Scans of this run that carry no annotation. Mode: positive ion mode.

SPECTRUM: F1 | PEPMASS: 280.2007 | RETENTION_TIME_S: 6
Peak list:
98.9761 100
99.9790 25
149.0234 37
150.0269 25
158.9955 39
159.0333 27
160.0001 25
160.0355 39
201.0432 23
202.0479 40
220.0607 18
238.1711 16
263.1511 19
280.1996 85
//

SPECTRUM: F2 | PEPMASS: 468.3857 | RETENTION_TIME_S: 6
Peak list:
88.1139 5
89.0641 7
133.0768 2
133.0865 10
177.1112 9
196.1066 2
243.9398 2
283.1750 53
283.2094 1
381.2320 7
451.2589 5
451.3534 9
468.3900 100
//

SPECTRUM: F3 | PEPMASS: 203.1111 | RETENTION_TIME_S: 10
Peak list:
82.9946 98
101.0047 75
101.9444 14
102.1223 7
128.9478 5
143.0135 21
143.0481 100
161.0867 9
161.9540 2
186.1090 2
//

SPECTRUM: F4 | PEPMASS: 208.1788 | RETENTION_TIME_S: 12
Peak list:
59.0629 4
88.1102 7
106.9606 5
107.0493 34
115.0691 8
124.0807 100
149.0554 36
149.0989 9
166.0899 20
166.1276 94
191.1215 36
//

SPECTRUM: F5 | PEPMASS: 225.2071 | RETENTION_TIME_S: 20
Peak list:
60.0800 5
88.1087 20
102.1239 100
141.0605 2
149.0110 1
151.0205 2
151.0465 2
165.0629 1
183.1056 4
207.0332 4
207.0965 1
208.0868 1
//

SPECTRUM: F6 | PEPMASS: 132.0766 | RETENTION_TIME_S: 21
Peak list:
58.0641 4
72.0781 2
86.0660 3
86.0942 32
90.0523 100
90.0899 4
100.1082 2
114.0616 4
114.1227 2
115.0458 3
115.0811 3
//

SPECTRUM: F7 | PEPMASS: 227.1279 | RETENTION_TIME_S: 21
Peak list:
62.9872 57
84.0790 20
102.1300 29
104.9939 28
121.1063 18
126.0915 59
164.1484 28
167.0153 21
181.1731 37
181.1865 22
209.1113 24
209.1266 16
209.1716 100
227.1318 69
//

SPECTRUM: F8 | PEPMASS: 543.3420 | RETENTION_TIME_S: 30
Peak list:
58.0693 1
140.1457 15
157.1692 100
409.1612 23
483.0793 2
543.3452 27
//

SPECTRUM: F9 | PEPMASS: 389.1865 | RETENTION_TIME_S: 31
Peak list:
69.0327 2
80.0603 3
105.0705 38
106.0727 22
107.0758 5
119.0521 2
121.0641 10
122.0668 4
147.0623 4
345.0113 2
371.1857 4
371.2265 1
372.2429 2
389.1859 100
//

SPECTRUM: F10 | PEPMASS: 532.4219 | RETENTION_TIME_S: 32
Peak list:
58.0661 1
58.0722 3
118.0869 2
118.1275 1
140.1422 15
157.0953 2
157.1289 8
157.1695 95
157.1916 1
398.2409 1
472.0985 2
532.4203 100
//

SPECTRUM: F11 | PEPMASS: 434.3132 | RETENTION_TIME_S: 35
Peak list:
59.0631 8
107.0845 1
119.0856 9
120.0895 4
121.0930 1
135.0817 3
136.0839 3
137.0839 1
282.1360 1
283.1403 2
389.1862 3
416.2221 1
417.2164 28
434.3112 100
//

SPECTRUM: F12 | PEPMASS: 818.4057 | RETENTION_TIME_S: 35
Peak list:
105.0677 1
119.0860 11
135.0797 3
267.1347 1
281.1379 6
295.1145 2
369.1851 2
387.1796 26
397.1951 2
404.2035 17
415.2086 100
432.2347 36
633.5700 1
818.4079 29
//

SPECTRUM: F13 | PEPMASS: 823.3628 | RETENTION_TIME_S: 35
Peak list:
409.1604 35
437.1916 100
823.3652 25
//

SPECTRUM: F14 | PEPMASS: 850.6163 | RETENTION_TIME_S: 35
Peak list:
376.2570 13
415.2120 1
475.3626 100
577.5158 3
790.4555 2
790.4841 3
850.6085 13
//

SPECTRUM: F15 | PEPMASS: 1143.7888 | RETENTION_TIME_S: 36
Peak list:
376.2595 63
393.2853 98
751.5072 33
768.5359 100
1143.7859 38
//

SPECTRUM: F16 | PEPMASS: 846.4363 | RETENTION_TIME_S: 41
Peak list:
119.0861 12
135.0820 3
147.0663 2
281.1391 5
295.1195 2
415.2105 100
432.2367 44
547.4824 1
601.5012 2
661.5865 2
661.6146 4
846.4353 36
//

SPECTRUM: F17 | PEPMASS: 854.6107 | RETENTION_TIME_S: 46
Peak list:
88.1138 3
439.2035 2
463.3304 2
463.3639 100
479.3570 55
819.0594 2
//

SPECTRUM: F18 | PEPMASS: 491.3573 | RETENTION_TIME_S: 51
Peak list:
59.0612 4
100.1136 4
207.1097 1
308.1948 19
351.1230 7
374.2295 2
374.2494 10
377.3249 2
392.2533 39
392.2847 3
431.0849 2
431.1636 4
431.1919 1
491.3590 100
//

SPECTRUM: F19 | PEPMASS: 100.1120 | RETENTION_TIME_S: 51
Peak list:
53.0436 3
55.0578 100
58.0292 3
83.0877 77
100.1140 84
//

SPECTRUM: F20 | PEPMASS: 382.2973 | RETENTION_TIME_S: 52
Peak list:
85.0295 10
88.1153 29
100.1137 10
171.9411 6
217.9289 24
217.9586 7
259.9770 20
261.9484 13
264.2664 18
323.2144 6
341.0616 6
341.1842 6
352.2892 9
365.2886 100
//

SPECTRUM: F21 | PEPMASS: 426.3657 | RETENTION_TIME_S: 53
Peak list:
88.1145 34
100.1127 40
102.1300 24
256.1399 7
264.2584 7
284.2277 7
285.2408 100
317.2286 7
321.9976 7
366.1521 8
409.1861 14
409.3257 55
//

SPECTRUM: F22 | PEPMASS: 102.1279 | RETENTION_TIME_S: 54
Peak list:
57.0732 1
58.0678 1
60.0475 39
60.0845 27
74.1008 1
84.0830 1
102.1296 100
//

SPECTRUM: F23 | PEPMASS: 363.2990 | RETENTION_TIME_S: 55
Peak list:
112.9188 5
123.1168 9
183.0369 3
198.9810 4
224.1592 4
241.0156 9
242.9831 13
290.1970 3
290.2107 24
363.2982 100
//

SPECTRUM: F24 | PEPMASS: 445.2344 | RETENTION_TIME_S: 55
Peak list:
59.0607 6
59.0701 13
102.1307 2
204.9553 6
217.9557 6
230.2463 3
333.1080 11
341.0216 11
445.2335 100
//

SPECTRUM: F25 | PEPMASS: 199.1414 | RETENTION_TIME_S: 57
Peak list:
57.9397 13
72.0451 6
97.0439 2
98.9855 4
116.9507 2
129.0992 10
139.9968 10
157.0979 14
157.9729 55
158.0089 11
158.0458 11
180.9786 9
199.1453 100
//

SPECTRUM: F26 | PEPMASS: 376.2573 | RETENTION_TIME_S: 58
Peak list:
88.1107 6
100.1106 4
132.0830 4
213.9533 3
250.0793 2
256.9655 30
256.9988 5
257.9727 5
292.2005 3
293.1833 7
302.1921 5
376.2591 100
//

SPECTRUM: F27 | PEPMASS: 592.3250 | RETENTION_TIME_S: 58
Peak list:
88.1156 100
257.2444 14
495.4000 39
512.4140 98
530.1603 40
534.3576 20
//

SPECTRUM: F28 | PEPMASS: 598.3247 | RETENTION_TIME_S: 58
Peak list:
88.1136 14
393.1440 1
417.0607 1
440.1825 2
476.0863 2
511.2103 1
511.2281 6
598.3234 100
//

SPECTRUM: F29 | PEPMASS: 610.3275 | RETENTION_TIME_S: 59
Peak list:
100.1126 9
119.0864 1
215.0520 1
221.0821 1
275.0665 1
281.0468 1
333.1256 1
355.0720 9
393.1397 10
461.9981 1
511.2234 31
610.3234 100
//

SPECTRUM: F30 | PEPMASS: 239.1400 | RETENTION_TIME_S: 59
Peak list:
59.0557 3
77.0399 5
84.0779 3
105.0368 9
127.0452 6
152.0677 2
154.0881 6
155.0392 11
155.1033 15
163.0764 20
169.1033 6
180.9774 10
197.1006 49
239.1377 100
//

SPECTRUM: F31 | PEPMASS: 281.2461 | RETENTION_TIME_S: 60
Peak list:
98.9748 24
100.9747 22
141.1317 12
149.0243 64
150.0276 100
151.0226 36
151.0380 45
159.0364 37
160.9905 12
196.1475 27
221.0180 58
221.0562 43
235.2314 22
239.1473 37
//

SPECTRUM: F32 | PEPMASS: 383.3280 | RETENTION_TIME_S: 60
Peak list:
88.1145 9
127.0529 4
130.9321 4
141.0663 5
158.9074 5
190.9890 5
278.9767 7
301.1353 8
322.9877 24
323.0124 3
323.0732 3
325.1797 4
365.1357 19
383.3297 100
//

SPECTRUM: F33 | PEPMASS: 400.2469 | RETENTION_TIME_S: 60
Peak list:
88.0728 1
88.0808 3
88.1134 100
102.1252 2
227.1252 2
230.2628 4
256.9596 12
264.2681 16
271.1579 20
300.1649 5
352.2888 3
382.2968 7
383.2827 7
400.2489 68
//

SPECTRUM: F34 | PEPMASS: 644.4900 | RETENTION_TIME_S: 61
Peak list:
89.0631 1
230.2388 6
230.2553 2
365.1240 12
459.2503 9
459.2695 24
459.2866 21
644.4808 100
//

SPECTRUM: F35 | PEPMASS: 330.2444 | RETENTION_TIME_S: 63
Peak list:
65.0472 1
91.0546 61
93.0366 2
123.1174 1
149.0223 100
149.0447 4
193.1892 2
205.0850 38
239.0699 5
313.1437 87
313.2153 6
330.2457 7
//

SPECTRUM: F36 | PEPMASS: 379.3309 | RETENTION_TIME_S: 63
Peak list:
100.1119 25
101.1116 5
154.9368 5
172.9461 5
196.9457 6
214.9552 33
236.1676 17
256.9931 14
258.9597 12
296.2025 7
300.8934 9
306.2443 11
319.1485 7
379.3313 100
//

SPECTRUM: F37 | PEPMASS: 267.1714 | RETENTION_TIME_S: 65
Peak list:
80.9780 10
84.0842 3
98.9851 100
155.0434 30
184.1500 7
211.1075 44
249.1790 15
//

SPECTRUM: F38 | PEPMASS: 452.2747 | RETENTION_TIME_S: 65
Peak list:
100.1103 1
121.1025 1
219.2058 2
239.1470 4
280.2542 2
280.2678 2
311.2553 100
434.2552 2
434.2690 10
435.3535 4
435.3727 2
452.2748 83
//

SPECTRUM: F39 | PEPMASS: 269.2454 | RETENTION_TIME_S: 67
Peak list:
59.0538 24
84.0803 14
100.9849 32
151.1411 29
165.0439 30
168.0689 31
191.1779 44
210.1617 11
251.2004 37
252.1353 25
252.2023 100
//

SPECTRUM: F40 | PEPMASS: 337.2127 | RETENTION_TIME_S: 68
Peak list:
59.0628 100
88.1110 8
149.1161 6
216.9526 5
252.1476 3
254.1477 10
279.0892 9
279.1028 13
//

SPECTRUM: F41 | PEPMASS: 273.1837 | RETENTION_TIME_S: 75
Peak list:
58.0694 6
87.0465 5
175.1123 7
186.0116 11
194.9068 11
212.1651 31
213.2436 31
225.1216 28
240.1445 12
255.1692 100
255.2479 4
256.2263 17
//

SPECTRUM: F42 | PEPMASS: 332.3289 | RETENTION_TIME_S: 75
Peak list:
92.0575 11
98.9827 10
119.0891 19
142.0880 5
149.0231 5
149.0558 21
150.0267 3
151.0276 6
207.0216 4
212.2469 4
271.9429 16
297.0856 7
315.1875 7
332.3291 100
//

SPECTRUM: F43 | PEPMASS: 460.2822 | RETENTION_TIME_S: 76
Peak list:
59.0652 2
79.0560 1
161.1354 1
288.2567 1
288.2726 3
306.2763 15
359.2074 3
442.2651 10
460.2807 100
//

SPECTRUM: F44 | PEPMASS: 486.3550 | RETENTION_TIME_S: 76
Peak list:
88.1174 100
100.1089 36
486.3607 38
//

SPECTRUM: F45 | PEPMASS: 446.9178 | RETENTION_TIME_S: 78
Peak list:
57.0362 16
387.2654 43
388.2470 100
388.2743 43
//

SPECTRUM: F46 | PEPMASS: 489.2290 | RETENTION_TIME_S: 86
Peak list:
88.1110 16
105.0734 100
181.0545 56
341.1262 46
369.1730 32
426.3552 35
428.2282 69
472.3436 73
489.2247 37
//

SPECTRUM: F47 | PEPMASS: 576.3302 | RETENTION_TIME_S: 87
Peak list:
88.1129 28
146.9737 2
177.1117 2
433.3048 2
455.1841 24
459.2424 9
479.3882 10
496.4090 8
496.4273 14
514.1902 2
516.2320 18
518.2781 2
518.3063 4
576.3330 100
//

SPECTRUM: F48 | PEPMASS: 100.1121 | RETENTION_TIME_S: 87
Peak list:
53.0433 5
55.0576 98
58.0676 3
59.0626 3
83.0876 70
100.1143 100
//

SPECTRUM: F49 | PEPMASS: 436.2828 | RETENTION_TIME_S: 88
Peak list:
98.9824 4
127.1498 2
149.0222 4
264.2674 28
265.2531 9
282.2775 14
309.1499 2
313.8568 3
391.2939 3
392.2101 3
418.2665 21
419.2535 29
419.3167 2
436.2788 100
//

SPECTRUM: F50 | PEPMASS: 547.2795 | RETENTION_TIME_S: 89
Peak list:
59.0632 14
133.0854 19
184.0723 19
247.2021 7
291.2307 11
292.2305 15
403.2336 7
404.2277 22
404.2498 7
450.3939 7
487.2751 7
530.3746 100
545.6542 6
547.2823 97
//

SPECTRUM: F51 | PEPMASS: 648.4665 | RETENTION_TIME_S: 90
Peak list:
131.0757 1
133.0862 3
261.2205 2
265.1697 2
305.2498 5
305.2715 2
349.2851 1
491.2677 2
491.2908 3
543.3777 1
587.2026 4
587.4136 1
631.4467 21
648.4649 100
//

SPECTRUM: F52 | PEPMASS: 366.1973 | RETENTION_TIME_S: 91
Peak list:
88.1124 47
201.0447 15
245.9301 8
279.0935 100
324.1851 9
348.2813 5
349.2921 7
349.3199 5
//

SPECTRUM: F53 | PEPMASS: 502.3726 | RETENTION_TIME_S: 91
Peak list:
133.0849 5
147.0764 2
165.0939 4
209.1141 3
247.2091 3
291.2305 6
339.2825 3
359.2084 12
405.3578 3
443.2696 13
443.2987 2
459.2712 2
485.3517 32
502.3670 100
//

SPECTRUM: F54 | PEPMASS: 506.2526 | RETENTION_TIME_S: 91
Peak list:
105.0708 10
184.0695 10
365.2613 38
365.2972 14
369.1636 4
445.2110 8
489.2300 100
489.2511 8
//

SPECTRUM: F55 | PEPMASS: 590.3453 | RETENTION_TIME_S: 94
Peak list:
88.1109 32
121.0643 8
133.0934 13
291.2291 16
397.1717 9
427.3051 42
439.1779 5
486.1509 25
492.2273 15
493.4101 25
510.4287 41
573.3594 11
573.3847 100
//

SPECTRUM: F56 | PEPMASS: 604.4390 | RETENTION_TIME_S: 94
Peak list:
177.1113 4
305.2477 3
439.1882 3
447.2560 5
460.2390 4
460.2562 9
500.2365 2
518.3207 2
519.3223 23
544.3124 2
544.3407 4
546.3521 5
587.4043 19
604.4379 100
//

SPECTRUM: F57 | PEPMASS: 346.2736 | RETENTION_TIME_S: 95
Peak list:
81.0742 4
98.9844 31
119.0871 2
147.1116 2
174.9948 20
176.9889 12
250.9968 15
252.9977 29
311.1509 3
328.9800 2
329.0042 54
329.0809 13
329.2271 3
346.2758 100
//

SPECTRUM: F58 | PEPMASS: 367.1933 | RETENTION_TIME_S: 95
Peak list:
88.1105 2
89.1156 2
151.0051 6
266.1401 3
280.0965 10
280.1678 1
287.8876 2
367.1930 100
//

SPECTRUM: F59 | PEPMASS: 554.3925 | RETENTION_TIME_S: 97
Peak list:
104.1088 2
184.0727 15
313.2740 1
478.3260 8
496.3378 100
554.3914 12
//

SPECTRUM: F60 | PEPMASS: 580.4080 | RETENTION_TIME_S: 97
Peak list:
125.0009 1
184.0733 33
281.1532 2
363.2480 1
457.2042 4
459.1920 1
504.3392 2
518.2675 1
520.2574 3
522.3516 100
563.3393 2
580.4057 14
//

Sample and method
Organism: Mus musculus
Enos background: +/+
Health: diabetic
Material: sciatic nerve
Genotype: db/db
Dataset: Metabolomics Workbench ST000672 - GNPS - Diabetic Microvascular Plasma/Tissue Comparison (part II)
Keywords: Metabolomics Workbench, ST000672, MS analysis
